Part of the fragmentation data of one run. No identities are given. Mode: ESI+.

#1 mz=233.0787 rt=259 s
strong (>30%): 233.0814
medium (5-30%): 174.0993 174.0824 226.1343 218.8994 165.9240 211.0155 217.1161
weak (<5%): 205.7870

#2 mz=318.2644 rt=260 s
strong (>30%): 318.2635 199.1686
medium (5-30%): 200.1735 161.1107 232.0392 302.2234 245.8651 87.0398 216.1142 199.1088

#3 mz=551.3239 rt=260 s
strong (>30%): 551.3228
medium (5-30%): 103.0756 548.8378 549.3324 549.3007 89.0581 548.3145 177.1098 147.0990 191.1306

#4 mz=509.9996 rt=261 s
strong (>30%): 507.5013 498.4916 103.0744 507.2979
medium (5-30%): 451.4937 423.2390 369.9105 341.9357 429.2573 236.9541

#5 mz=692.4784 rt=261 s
strong (>30%): 692.4846
medium (5-30%): 237.1294 143.0688 221.1430 399.4410 234.1094 243.1375 316.1248 254.0894 299.2093

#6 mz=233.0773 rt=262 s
strong (>30%): 233.0795
medium (5-30%): 193.0491 227.9580 202.9434 212.9051 228.9589 208.9755

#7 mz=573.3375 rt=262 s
strong (>30%): 573.3370
medium (5-30%): 133.0845 253.1526 117.0887 147.1014 320.2198 570.8438 199.1223 404.1811 134.0894

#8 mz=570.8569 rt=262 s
strong (>30%): 147.1015 103.0760 133.0866 191.1293 267.1829
medium (5-30%): 152.1183 531.5089 422.8359 117.0890 234.1527

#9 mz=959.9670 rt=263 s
strong (>30%): 959.9682
medium (5-30%): 658.7957 687.6965 785.5014 123.0796 302.1767 374.7635 681.3833 285.1144 242.0632

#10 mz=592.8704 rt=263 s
strong (>30%): 103.0741 117.0891 592.8641 177.1127 105.0905
medium (5-30%): 591.3289 331.1802 239.1475 411.2589 177.1408

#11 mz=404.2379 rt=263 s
strong (>30%): 404.2401 147.1036
medium (5-30%): 289.1665 232.9353 87.0823 79.0584 179.1389 155.0745 275.1618 103.0761

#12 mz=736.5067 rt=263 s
strong (>30%): 736.5141
medium (5-30%): 318.0796 432.9018 261.1001 193.0867 734.3640 275.1391 730.0873 105.0323 184.0720

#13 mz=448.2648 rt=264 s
strong (>30%): 448.2633
medium (5-30%): 103.0763 147.1020 180.1039 117.0928 399.0710 104.0804 445.7606 445.7927 419.2534

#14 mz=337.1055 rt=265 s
strong (>30%): 337.1049 335.1805
medium (5-30%): 247.8612 141.1110 275.9878 282.8622 320.9053 335.2166 189.0404 174.1315

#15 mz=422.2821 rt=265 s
strong (>30%): 103.0768 117.0927 133.0904 403.2551 209.1389 177.1126 376.1615
medium (5-30%): 89.0657 275.1212 235.1559

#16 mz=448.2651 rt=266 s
strong (>30%): 448.2638
medium (5-30%): 103.0751 147.0998 445.2518 117.0919 133.0880 446.2507 177.1099 421.2401 446.2697

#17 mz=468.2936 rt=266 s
strong (>30%): 103.0744 147.1011 133.0854 177.1091
medium (5-30%): 161.1143 89.0590 117.0924 178.1159 193.0596 335.1765

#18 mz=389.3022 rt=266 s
strong (>30%): 270.2432 389.3011 271.2415
medium (5-30%): 118.0892 350.8748 368.8728 366.2065 261.8779 262.1236 343.1950

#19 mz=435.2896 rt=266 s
strong (>30%): 133.0874 433.2607 177.1133 103.0752 191.1261 151.0804 161.1397 203.1247 367.3792 366.8786

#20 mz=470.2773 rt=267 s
strong (>30%): 470.2766 103.0745 89.0605
medium (5-30%): 117.0902 133.0893 468.2956 467.7895 177.1089 467.2681 147.1059

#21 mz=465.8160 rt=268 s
strong (>30%): 103.0746 117.0903 177.1141 147.1012
medium (5-30%): 133.0905 89.0616 161.1339 237.1416 212.1367 428.8419

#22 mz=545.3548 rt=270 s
strong (>30%): 103.0756 147.1031 543.3239
medium (5-30%): 89.0608 177.1116 117.0925 161.1159 133.0848 191.1271 148.1077

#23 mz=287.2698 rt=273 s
strong (>30%): 226.2172 193.0075
medium (5-30%): 194.9176 165.0781 113.0584 161.0967 228.8866 232.2145 270.2395 227.2208

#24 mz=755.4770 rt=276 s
strong (>30%): 755.4750
weak (<5%): 133.0859 753.9640 751.5277 753.4692 217.0862 327.1972 148.1087 752.5375 639.3879

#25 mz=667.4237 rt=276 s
strong (>30%): 667.4232
medium (5-30%): 103.0738 665.9033
weak (<5%): 161.1130 665.4138 131.1038 177.1095 173.1020 191.1290 341.2215

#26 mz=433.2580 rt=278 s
strong (>30%): 433.2587
medium (5-30%): 103.0748 431.2744 133.0866 161.1175 147.0968 209.1280 260.1604 375.2092 430.7547

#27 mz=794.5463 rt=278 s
strong (>30%): 794.5455
medium (5-30%): 147.1000 633.3893 103.0735 783.5670 133.0863 101.0566 757.4511 520.7178 327.0619

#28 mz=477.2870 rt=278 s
strong (>30%): 477.2855
medium (5-30%): 103.0768 117.0906 147.0999 474.7826 89.0597 475.3038 177.1092 161.1130 474.2863

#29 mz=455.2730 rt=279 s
strong (>30%): 455.2700
medium (5-30%): 117.0925 103.0756 452.7679 133.0898 147.1036 177.1113 453.2641 452.2700 452.7986

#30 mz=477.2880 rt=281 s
strong (>30%): 477.2811
medium (5-30%): 117.0888 103.0764 147.1001 474.7849 133.0858 177.1145 191.1230 131.1026 475.2654

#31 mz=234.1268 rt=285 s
strong (>30%): 234.1261 204.0038
medium (5-30%): 216.1165 188.1304 222.0103 150.0870 225.1171 232.1209 223.1170 213.7682

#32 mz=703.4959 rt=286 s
strong (>30%): 352.2523 703.4966
medium (5-30%): 354.2493 103.0747 353.2531 177.1012
weak (<5%): 117.0934 409.2185 590.0989 147.1088

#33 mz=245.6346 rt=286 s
strong (>30%): 232.1311 215.9812 241.1247 214.1120 205.1139 133.0703 213.9814 214.7764 241.0229 156.1910

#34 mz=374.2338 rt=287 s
strong (>30%): 374.2294
medium (5-30%): 350.8758 330.8444 252.8655 345.2730 241.9426 327.1611 341.2483 286.0991 319.8990

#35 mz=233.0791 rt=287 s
strong (>30%): 233.0777
medium (5-30%): 160.9318 98.9861 183.0563 210.0776 212.1394 156.0905 211.9372 128.0617 121.0387

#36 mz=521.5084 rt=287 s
strong (>30%): 519.3201 133.0878 177.1127 507.4947 507.9958 147.1007 498.4938
medium (5-30%): 470.5612 89.0605 221.1453

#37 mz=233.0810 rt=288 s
strong (>30%): 211.1357 217.0863 208.9747
medium (5-30%): 200.9393 156.1244

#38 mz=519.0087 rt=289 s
strong (>30%): 507.4996 103.0759 147.1046 117.0935 517.3181 148.1076
medium (5-30%): 177.1163 516.9657 179.0788 210.0927

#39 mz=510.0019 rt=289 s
strong (>30%): 507.4962 498.4921 507.9935
medium (5-30%): 117.0967 321.9341 507.8239 175.1171 503.5952 480.5129 502.8666

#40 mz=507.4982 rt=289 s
strong (>30%): 507.5000 498.4947 117.0905 133.0898 103.0746
medium (5-30%): 89.0605 224.1407 390.8414 480.4718 339.3911

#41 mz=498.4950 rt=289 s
strong (>30%): 191.1318 133.0813 89.0621 489.5222 131.0704 424.4656 446.2267 161.1171 224.1351 162.1064

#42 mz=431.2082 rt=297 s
strong (>30%): 133.0639 297.1420
medium (5-30%): 177.1135 117.0919 429.2798 279.1251 428.5089 199.0871 147.0650 415.7224

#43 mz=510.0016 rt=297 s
strong (>30%): 507.4926 133.0874 147.0965 498.4906 419.8733 451.4914 263.0335 455.0207 473.3129
medium (5-30%): 220.1485

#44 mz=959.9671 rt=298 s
strong (>30%): 959.9601
medium (5-30%): 548.2878 806.7879 351.2036 905.1448 492.7047 957.9659 316.1197 901.2905 696.7515

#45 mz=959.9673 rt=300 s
strong (>30%): 959.9724
medium (5-30%): 594.2580 464.9550 743.2867 605.2335 528.3437 875.0317 516.6901 555.1641 606.3984

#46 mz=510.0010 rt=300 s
strong (>30%): 507.4939 103.0754 507.2834
medium (5-30%): 498.4933 185.1203 265.1593 101.0678 507.6514 319.1895 346.8935

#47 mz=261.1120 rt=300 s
strong (>30%): 261.1085
medium (5-30%): 157.0547 97.0669 173.1520 224.9013 133.0997 244.9413
weak (<5%): 202.0073

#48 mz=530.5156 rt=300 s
strong (>30%): 103.0768 507.4948 240.1625
medium (5-30%): 191.1291 498.4889 512.7135 508.2827 220.1463 381.9806 528.2915

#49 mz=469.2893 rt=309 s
strong (>30%): 469.2914
medium (5-30%): 103.0768 117.0931 89.0593 466.7805 357.2274 467.2764 175.1311 133.0863 131.1050

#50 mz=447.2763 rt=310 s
strong (>30%): 147.1029 117.0926 177.1157 233.0885 445.2606 151.0896 445.7204 247.0861 103.0722 368.8686

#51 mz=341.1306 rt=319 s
strong (>30%): 341.1308 190.9536
medium (5-30%): 172.9419 305.1113 323.1150 156.9358 192.8800 154.9247 210.8904 136.9208

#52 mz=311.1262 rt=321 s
strong (>30%): 311.1271
medium (5-30%): 268.2679 293.2132 282.1632 309.1523
weak (<5%): 291.1936 274.9014 155.1077 215.0564

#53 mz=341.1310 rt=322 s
strong (>30%): 341.1300
medium (5-30%): 190.9532 208.9659 172.9423 154.9342 305.1177
weak (<5%): 136.9209 85.1016 323.1134 339.1111

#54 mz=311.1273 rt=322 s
strong (>30%): 311.1266
medium (5-30%): 142.9376 93.0733 270.8976 83.0843 293.2108 149.0662 249.2120 268.2672
weak (<5%): 231.0438

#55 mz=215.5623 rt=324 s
strong (>30%): 105.0335 160.9901 197.0134
medium (5-30%): 186.1851 106.0364 179.0002 204.0370 195.0511 133.0979

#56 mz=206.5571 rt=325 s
strong (>30%): 105.0324
medium (5-30%): 160.9904 179.0045 197.0098 195.0480 113.9875 105.0717 106.0368
weak (<5%): 105.1184

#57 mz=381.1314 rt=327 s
strong (>30%): 381.1303 359.1414
medium (5-30%): 341.1325 190.9543 365.1335 360.1613 364.1582 229.0725 232.9144 124.1121

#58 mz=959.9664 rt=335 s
strong (>30%): 959.9675 564.7318 165.1273 347.1801
medium (5-30%): 590.4908 357.1690 543.6482 271.1205 627.8202 117.0907

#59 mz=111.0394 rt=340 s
strong (>30%): 88.0252 79.0190 93.9373

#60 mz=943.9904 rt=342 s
strong (>30%): 943.9902
medium (5-30%): 451.4871
weak (<5%): 553.8423 305.1935 104.1062 608.7645 675.2240 817.1445 113.0968 257.1316

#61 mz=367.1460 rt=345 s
strong (>30%): 367.1490 287.1918 305.2045 261.1823 243.1597
medium (5-30%): 279.1858 365.2532 262.1779 365.2292 223.1351

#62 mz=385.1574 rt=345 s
strong (>30%): 367.1447 385.1576 287.1889
medium (5-30%): 243.1614 261.1716 305.2039 368.1511 288.1946 225.1534 349.1401

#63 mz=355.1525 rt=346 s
strong (>30%): 355.1505
medium (5-30%): 142.9364 255.2270 285.1786 125.1180 336.2607 227.0511
weak (<5%): 353.1799 353.2383 245.0706

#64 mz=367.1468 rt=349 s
strong (>30%): 367.1469 287.1911 243.1624 305.2008 261.1722 349.1331
medium (5-30%): 365.1576 223.1437 288.1935 201.1082

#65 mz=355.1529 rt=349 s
strong (>30%): 355.1517
medium (5-30%): 142.9380 353.2306 331.3013 313.1305 253.1417 254.8883 312.9101 333.3900 335.1879

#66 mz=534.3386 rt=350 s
strong (>30%): 534.3389
medium (5-30%): 531.3324 103.0771 531.8243 233.1758 177.1115 531.8516 531.3789 131.1161 175.1326

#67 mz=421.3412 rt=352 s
strong (>30%): 421.3461
medium (5-30%): 95.0843 319.1065 174.0271 312.3708 393.2536 364.3513 243.0043 321.1446 173.1345

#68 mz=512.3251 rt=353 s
strong (>30%): 512.3253
medium (5-30%): 507.5068 364.2009 290.1351 159.0338 459.3257 345.1549 133.0826 228.1330 162.1189

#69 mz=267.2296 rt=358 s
strong (>30%): 267.2300
medium (5-30%): 95.0881 83.0827 147.1189 129.0890 143.1071 249.2238 141.0892

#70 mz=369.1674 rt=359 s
strong (>30%): 369.1685
medium (5-30%): 142.9390 160.9492 233.0711
weak (<5%): 173.1411 236.1248 202.1035 331.2153 282.2798 267.2396

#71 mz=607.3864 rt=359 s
strong (>30%): 607.3849
medium (5-30%): 605.3973 604.8736 147.1109 131.1090 604.4089 604.9133 605.3097 462.3503 113.1415

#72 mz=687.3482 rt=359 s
strong (>30%): 607.3898 381.1616 399.1807
medium (5-30%): 608.3985 363.1533 685.4373 301.2096 609.3965 133.0858 540.7358

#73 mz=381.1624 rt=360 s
strong (>30%): 381.1609 301.2097 319.2184 363.1542 259.1574
medium (5-30%): 243.1662 261.1723 190.9561 225.1480 363.2922

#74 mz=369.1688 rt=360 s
strong (>30%): 369.1695
medium (5-30%): 142.9382 230.1055
weak (<5%): 367.1711 356.8593 277.2230 161.1001 295.2495 213.1322 351.2685

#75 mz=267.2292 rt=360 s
strong (>30%): 267.2296
medium (5-30%): 233.2355 123.1154 99.0440 195.9086 245.9773 121.0991 194.9156

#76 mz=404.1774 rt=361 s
strong (>30%): 399.1749 261.1751 243.1567 259.1111 402.1777 361.1892 381.1602 133.0930 309.2697
medium (5-30%): 382.1639

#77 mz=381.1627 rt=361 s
strong (>30%): 381.1631 301.2058
medium (5-30%): 261.1789 243.1666 319.2175 318.1343 241.1479 337.2285 259.1558 305.2203

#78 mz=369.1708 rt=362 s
strong (>30%): 369.1732 142.9368
medium (5-30%): 335.2008 367.1417 160.9492 351.3586 241.1718 367.2002 301.0948 213.0838

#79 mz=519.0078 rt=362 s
strong (>30%): 498.9979 507.5048 516.3308 507.9980 516.3899 517.3801 382.2270 421.2360 147.1017 101.0615

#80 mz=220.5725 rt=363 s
strong (>30%): 215.0198 105.0339 197.0113
medium (5-30%): 160.9944 218.0703 209.9518 112.9926 128.9616 211.0650 209.0593

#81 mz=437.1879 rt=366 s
strong (>30%): 437.1899 375.2425
medium (5-30%): 341.2661 331.2166 305.2009 225.1508 261.1717 287.1928 357.2291 421.2178

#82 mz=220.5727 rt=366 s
strong (>30%): 105.0327 209.0655 215.0194 197.0151
medium (5-30%): 218.0651 105.0558 179.0050 106.0363 200.0609 215.0456

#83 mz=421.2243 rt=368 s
strong (>30%): 341.2702 419.1735
medium (5-30%): 419.2960 146.9791 342.2661 346.1757 295.1555 403.1630 293.1234 342.3022

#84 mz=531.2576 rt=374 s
strong (>30%): 531.2568
medium (5-30%): 451.3656 529.3486
weak (<5%): 411.3134 177.1124 232.9363 134.0896 495.2968 277.0920 204.1129

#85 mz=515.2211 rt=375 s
strong (>30%): 497.2071 515.2155 293.1279
medium (5-30%): 275.1196 498.2137 403.0976 385.0841 323.0818 499.2112 498.2739

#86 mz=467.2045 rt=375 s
strong (>30%): 467.2027 355.0752
medium (5-30%): 311.0880 242.9554 177.1128 232.1217 356.0885 451.0572 239.1501 439.8079

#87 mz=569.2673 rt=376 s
strong (>30%): 569.2682
medium (5-30%): 489.3074 445.2830 233.0688 490.3235 567.2180 446.2939 207.0521 251.0803
weak (<5%): 313.2076

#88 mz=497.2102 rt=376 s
strong (>30%): 497.2051 293.1302 479.2069 210.9645 272.9539
medium (5-30%): 403.0959 341.0941 476.2695 110.9750 233.0682

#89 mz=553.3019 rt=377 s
strong (>30%): 473.3452
medium (5-30%): 474.3475 551.3339 475.3508

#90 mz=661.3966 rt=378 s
strong (>30%): 661.3925
medium (5-30%): 658.9102 543.3845 658.3999 271.1583 177.1085 658.4843 659.4001 183.0694 546.8445

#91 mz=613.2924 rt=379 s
strong (>30%): 613.2948
medium (5-30%): 533.3340 277.0958 489.3058 233.0712 189.0410 534.3358 375.2445 445.2816
weak (<5%): 401.2582

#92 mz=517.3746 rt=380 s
strong (>30%): 517.3715
medium (5-30%): 498.4990 507.4972 515.3573 510.5193 509.2883 307.1564 190.0911 419.1717 498.9998

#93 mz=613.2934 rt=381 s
strong (>30%): 613.2927
medium (5-30%): 533.3371 445.2856 489.3094 375.2426 251.0793 189.0409 611.3156 536.3080 611.3995

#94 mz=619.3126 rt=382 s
strong (>30%): 619.3117
medium (5-30%): 617.3683 539.4196 499.3640
weak (<5%): 177.1089 617.4108 254.9228 500.3549 455.3355 468.5387

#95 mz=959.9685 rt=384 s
strong (>30%): 959.9739 545.2135 392.2332
medium (5-30%): 745.4827 566.3302 95.0527 749.8013 175.1389 432.2216 670.8193

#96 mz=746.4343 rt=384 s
strong (>30%): 649.4501
medium (5-30%): 650.4512 233.0746 666.4227 744.4581 651.4446 549.2798 459.2076 109.0634 744.1636

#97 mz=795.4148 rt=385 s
strong (>30%): 795.4136
medium (5-30%): 675.4529 715.5161 694.4813 506.7035 791.4520 792.7940
weak (<5%): 632.0982 676.4641 695.4958

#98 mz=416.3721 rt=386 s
strong (>30%): 297.2814 416.3701 298.2792
medium (5-30%): 363.3571 359.3053 414.3675 124.0371 299.2840 93.0671 332.0883

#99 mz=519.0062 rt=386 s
strong (>30%): 507.4990 498.4909 463.8682 468.2844 517.3679
medium (5-30%): 395.4781 307.0805 141.0704 491.2301 498.9637

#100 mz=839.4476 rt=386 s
strong (>30%): 839.4413
medium (5-30%): 738.5024 321.1864 836.0240 499.7396 835.5330 476.4768 537.3176 402.1712 554.9391

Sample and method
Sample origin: Homo sapiens
MS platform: maXis
Study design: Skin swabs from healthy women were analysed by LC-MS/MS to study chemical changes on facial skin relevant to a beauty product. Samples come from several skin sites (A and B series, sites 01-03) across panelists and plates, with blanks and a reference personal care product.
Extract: ethanol-water 1:1
Material: facial skin swab
Method: C18 reverse phase, ESI positive, maXis
Clinical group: healthy
Data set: Shiseido skin samples
Keywords: skin, beauty products
